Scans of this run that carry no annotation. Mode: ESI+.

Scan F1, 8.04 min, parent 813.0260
strong (>30%): 227.2008
medium (5-30%): 133.0878 199.1717 228.2031 255.2313 359.0273 429.0878 430.0880
weak (<5%): 147.0497 181.0833 183.1741 184.0732 225.0431 229.2080 283.2638 331.1783 341.0175 360.0326 487.3258 525.2878 567.3886

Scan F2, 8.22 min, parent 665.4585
strong (>30%): 184.0736 309.2786 311.2932 663.4766 665.4592
medium (5-30%): 105.0696 107.0857 125.0944 183.1002 185.0965 187.1113 191.1122 211.0953 225.1126 227.1286 283.2644 307.1811 310.2846 312.3022 383.1386 387.2379 407.2355 408.2508 409.2198 410.2194 439.2075 455.3720 477.3523 495.2639 496.2609 505.3508 506.3554 551.3285 607.3926 651.4900 662.4294

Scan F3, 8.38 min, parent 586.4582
strong (>30%): 125.0969 149.0956 167.1075 183.1033 263.1609 293.1742 307.1911 331.1512 333.1671
medium (5-30%): 95.0859 99.0391 111.0797 139.1143 147.1186 161.1314 163.1463 179.1102 195.1044 243.1272 251.1709 255.2349 257.1582 259.1782 264.1625 275.1663 283.2614 284.2732 332.1561 377.3082 409.3468 567.2970 571.3644 582.9064 583.3994 583.9139 584.4042

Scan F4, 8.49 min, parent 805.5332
strong (>30%): 227.2010 255.2318
medium (5-30%): 111.0462 133.0874 183.1758 184.0734 199.1709 211.2065 228.2038 256.2361 283.2625 331.1739 481.2629 515.3541 525.2933 533.3825 802.5526 803.5628
weak (<5%): 95.0869 137.0578 175.1341 177.1153 200.1750 221.1332 243.1285 257.2373 283.1728 284.2655 305.2161 437.2415 453.3301 468.3868 471.3335 647.4341 736.5327 801.5395

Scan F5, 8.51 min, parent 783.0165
strong (>30%): 227.2010 255.2320
medium (5-30%): 133.0872 177.1133 195.1053 228.2028 256.2374 283.2601 299.2553 311.2921 779.5209 781.5137
weak (<5%): 81.0724 95.0870 97.1024 109.1043 119.0860 134.0944 147.0413 155.1070 181.1577 191.0710 199.0955 199.1699 228.1787 243.1259 260.2448 275.1958 287.1512 293.2093 315.1930 415.2617 424.2677 425.3307 437.2373 603.4020

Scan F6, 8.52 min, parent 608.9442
strong (>30%): 115.1118 117.0925 149.0986 173.1534 227.2003 243.1576 255.2319 281.2429 283.2609 284.2621 293.1752 299.1880 309.2754 311.2927 443.2990 465.2852 606.4440
medium (5-30%): 97.1044 153.0901 167.1081 183.1770 199.1766 231.1917 232.2041 233.1742 244.1610 256.2370 263.1374 275.1645 300.1930 321.1678 349.2674 387.2605 411.3671 436.9581 466.2892

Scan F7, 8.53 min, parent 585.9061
strong (>30%): 227.2007 228.2022
medium (5-30%): 107.0877 110.0758 131.0874 141.0567 150.1362 167.1081 183.1041 199.1693 205.1279 209.0788 213.0806 233.1174 251.0932 255.2339 255.2695 256.2354 259.1275 261.1395 263.1622 265.2574 283.2611 284.2723 285.2695 293.1768 297.2061 303.1570 317.1687 333.1685 359.2176 377.2280 444.3696 471.3382 583.5562 583.9083

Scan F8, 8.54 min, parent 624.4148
strong (>30%): 622.0292 624.4150
medium (5-30%): 113.0617 201.1476 257.1748 393.9700 457.3148 475.9955 477.9891 479.2984 540.0035 541.0093 558.0168 621.4489
weak (<5%): 127.1102 165.0936 235.1324 255.1583 269.2452 270.9811 283.2641 290.9263 311.2936 313.1973 337.1996 391.9716 395.9640 411.3709 413.3658 455.9840 480.2992 559.0225 622.1131 622.4493

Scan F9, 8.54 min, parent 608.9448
strong (>30%): 173.1541 255.2320 283.2628 309.2773
medium (5-30%): 113.0979 115.1124 119.0889 123.0800 135.1201 151.0991 152.1167 153.0886 165.0920 174.1565 175.1342 187.1177 219.1395 220.1032 243.1624 253.2204 261.1510 281.2485 284.2636 307.1552 310.2899 311.2935 384.2400 411.3648 429.2727 543.3827 545.3683 605.4266 606.4405 607.4188

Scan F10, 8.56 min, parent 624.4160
strong (>30%): 257.1773 622.0287 624.4152
medium (5-30%): 113.0614 258.1791 313.2029 337.1975 338.2039 393.9688 479.2996 480.3046 540.0072 558.0172 621.4478
weak (<5%): 127.1114 165.0928 181.1236 211.0972 255.1787 269.2153 269.2498 283.2607 289.9410 290.9292 310.2885 331.9555 413.9791 415.9678 457.3143 475.9993 477.9865 479.2461 622.4646

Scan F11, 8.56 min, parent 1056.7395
strong (>30%): 227.2014
medium (5-30%): 199.1694 228.2033 255.2316 1056.7356
weak (<5%): 271.2270 589.4096

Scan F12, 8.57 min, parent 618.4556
strong (>30%): 201.1500 257.1749 333.1696 361.1995 540.0098 616.4239
medium (5-30%): 81.0707 113.0617 197.0774 202.1484 206.9718 227.1381 231.0997 255.1570 255.2348 258.1762 261.1452 286.1820 287.9471 313.2015 327.2508 328.2566 331.9587 351.9516 362.2034 363.2139 391.9755 393.9692 413.9720 415.2388 425.3818 457.3138 477.9933 533.3873 545.4601 558.0139

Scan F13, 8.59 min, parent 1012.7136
strong (>30%): 227.2012
medium (5-30%): 199.1689 228.2040 255.2309 1012.7103

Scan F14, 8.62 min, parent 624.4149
strong (>30%): 313.2014 622.0283 624.4150
medium (5-30%): 113.0605 201.1495 229.1449 255.1603 257.1755 314.2045 337.1981 395.3694 413.3766 457.3148 479.2968 480.3004 540.0046 622.4625
weak (<5%): 93.0713 99.1173 127.1105 167.1057 230.1459 247.9325 258.1762 267.9408 283.2624 289.9382 315.2086 352.9412 393.9708 396.3654 413.9781 455.9861 458.3205 477.9861 558.0216

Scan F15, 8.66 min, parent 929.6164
strong (>30%): 929.6154
medium (5-30%): 227.2009 228.2033 493.3528
weak (<5%): 95.0489 123.0836 125.0934 163.1130 176.1146 177.1309 179.1012 195.1388 199.1708 251.1342 255.2261 286.2794 289.1743 327.2526 328.2558 336.9686 343.1454 456.3262 457.2364 459.2403 459.3430 461.3197 461.3529 463.3362 547.4003 577.3821 675.5076 925.6322 926.5535 926.6573 927.5701 927.6509

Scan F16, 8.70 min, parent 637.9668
strong (>30%): 167.0439 283.2623 327.2544 493.3484
medium (5-30%): 111.0831 115.1136 117.0938 125.0968 131.0882 151.0135 153.0910 166.0965 168.0376 168.0797 173.1537 191.1068 195.1018 201.1525 281.2487 284.2653 285.2692 309.2791 310.2804 311.2951 328.2570 349.2322 350.2326 411.3601 412.3718 430.2872 494.3509 495.3555 634.4940 635.4427 635.4792 636.4406

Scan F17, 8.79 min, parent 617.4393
strong (>30%): 617.4388
medium (5-30%): 333.1682 363.2174 615.4267
weak (<5%): 101.0648 107.0853 133.0980 139.1100 149.0960 151.0797 165.1337 169.1182 195.1028 227.2051 228.2128 235.0940 255.2321 263.1274 283.2620 321.1690 331.1547 331.1879 335.1783 343.1875 345.2036 359.1806 361.1983 364.2115 409.3434 410.3442 411.3535 417.3395 539.9949 614.3785 614.4489 615.5861

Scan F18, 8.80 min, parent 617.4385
strong (>30%): 617.4382
medium (5-30%): 333.1671 363.2133 409.3490 615.4250
weak (<5%): 111.0810 196.1053 205.0852 218.1252 227.1218 227.2022 235.1294 255.2315 256.2397 259.1276 261.1467 289.1396 307.1866 317.1751 319.1823 321.2287 327.2567 331.1511 334.1719 335.1884 336.1789 345.2022 361.1998 361.2347 362.2113 364.2260 409.1739 410.3409 614.0753 615.3756 615.5762

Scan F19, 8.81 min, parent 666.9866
strong (>30%): 115.1139 173.1535 227.1998 255.2350 309.2792 310.2809 311.2949 312.2973
medium (5-30%): 99.0461 149.1011 151.1090 167.1077 184.0739 231.1982 233.1775 255.1255 283.2647 291.2136 295.1525 296.1561 329.2020 357.2050 377.2371 385.2090 407.3050 413.2691 429.2856 567.3772 633.5012 663.4667 663.9694 664.6186 665.4620

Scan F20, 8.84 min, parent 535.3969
strong (>30%): 282.2785 535.3944
medium (5-30%): 91.0479 105.0757 109.1086 124.0776 145.0998 149.0903 151.0796 157.1036 165.8408 185.1525 205.0868 209.1143 210.1526 217.1529 223.1272 234.1123 235.1315 247.0893 251.1628 252.2845 261.1480 262.1500 262.2530 263.1658 264.1656 271.2589 280.2574 281.2712 283.2806 292.1302 321.1333 532.3724 532.5637 533.3912

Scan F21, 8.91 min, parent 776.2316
strong (>30%): 223.0646 227.2017 255.2316 283.2632 299.0612 355.0708 356.0726 357.0695 359.0283 371.1039 774.5411
medium (5-30%): 153.0493 167.0591 177.1153 224.0632 225.0442 256.2381 281.0511 285.0104 297.0809 300.0649 301.0602 303.0221 309.2787 341.0156 360.0279 361.0252 373.0835 429.0897 430.0873 445.1159 491.2927 561.4147 607.4307 629.4129 773.5573

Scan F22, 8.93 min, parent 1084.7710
strong (>30%): 227.2016 255.2326
medium (5-30%): 228.2037 256.2361 1084.7715
weak (<5%): 199.1703 283.2624 287.1466

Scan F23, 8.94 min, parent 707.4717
strong (>30%): 381.2257 707.4711
medium (5-30%): 171.1382 201.1490 283.1902 283.2629 284.1974 327.2542 328.2549 382.2283 421.2592 449.2871 563.3591 704.5049 705.5224
weak (<5%): 99.0470 127.1130 133.0850 151.0767 153.0911 167.1060 193.1282 205.1226 233.1156 255.2327 284.1589 293.1715 307.1904 309.2794 323.1853 367.2148 383.2238 541.3739 564.3602 641.4221 647.4900

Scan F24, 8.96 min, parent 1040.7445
strong (>30%): 227.2013 255.2324
medium (5-30%): 228.2044 256.2354 1040.7440
weak (<5%): 199.1691

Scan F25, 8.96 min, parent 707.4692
strong (>30%): 381.2242 707.4715
medium (5-30%): 201.1494 227.2033 255.2313 283.1913 283.2633 284.1957 284.2708 309.2780 327.2538 328.2577 341.2301 382.2274 449.2850 542.3729 563.3540 704.4794 704.5164 705.5104
weak (<5%): 109.0649 109.1034 141.0899 161.1302 179.1057 199.1307 256.2347 297.2835 321.2331 383.2295 393.2244 421.2634 450.2800 451.2964 564.3617 599.9160

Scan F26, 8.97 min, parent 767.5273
strong (>30%): 767.5276
weak (<5%): 123.0429 137.0973 151.1119 201.1494 227.1972 255.2299 283.2639 328.2560 401.2885 485.2847 487.2659 487.2973 513.3222 528.3929 623.4144 764.5688 765.5734

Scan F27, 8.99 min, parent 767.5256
strong (>30%): 767.5266
medium (5-30%): 201.1485 623.4116
weak (<5%): 89.0607 99.1193 127.1154 133.1044 145.1223 147.1152 202.1510 210.1148 227.1974 255.2275 257.1714 283.2618 327.2534 328.2268 329.1587 345.2028 401.2865 402.2911 403.3018 481.2766 481.3121 485.2867 601.4261 624.4147 625.4304 764.5266 764.5702 765.5375

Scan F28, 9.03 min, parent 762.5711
strong (>30%): 201.1488 327.2521
medium (5-30%): 127.1114 202.1519 257.1770 283.2645 328.2565 401.2904 402.2934 457.3120 527.3909 528.4012 601.4301 602.4288 759.5299 760.5449
weak (<5%): 145.1211 157.1270 175.1356 227.2005 305.1705 311.2947 313.2014 623.4102 727.5322

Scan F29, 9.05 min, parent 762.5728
strong (>30%): 201.1496 327.2533
medium (5-30%): 127.1138 202.1523 257.1755 313.2014 328.2574 329.2579 401.2884 457.3163 527.3947 528.3984 601.4313 602.4316 623.4138
weak (<5%): 99.1190 283.2647 402.2935 603.4423 759.5403

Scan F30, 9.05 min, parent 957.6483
strong (>30%): 227.2007 255.2333 957.6478
medium (5-30%): 228.2052 256.2348
weak (<5%): 149.0979 194.0919 243.1705 257.2354 271.2278 284.2657 299.2606 359.2785 431.3351 954.6899 955.6777

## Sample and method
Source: Homo sapiens
Acquired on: maXis
Preparation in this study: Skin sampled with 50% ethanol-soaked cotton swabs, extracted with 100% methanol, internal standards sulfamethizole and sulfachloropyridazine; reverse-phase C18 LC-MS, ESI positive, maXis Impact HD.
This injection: material: face skin swab; treatment: immunosuppressant therapy after organ transplant; extract: methanol 100%; side: Left; time: lab visit; method: reverse phase C18, ESI positive, maXis Impact HD; clinical group: transplant recipients, chronic illness
Title: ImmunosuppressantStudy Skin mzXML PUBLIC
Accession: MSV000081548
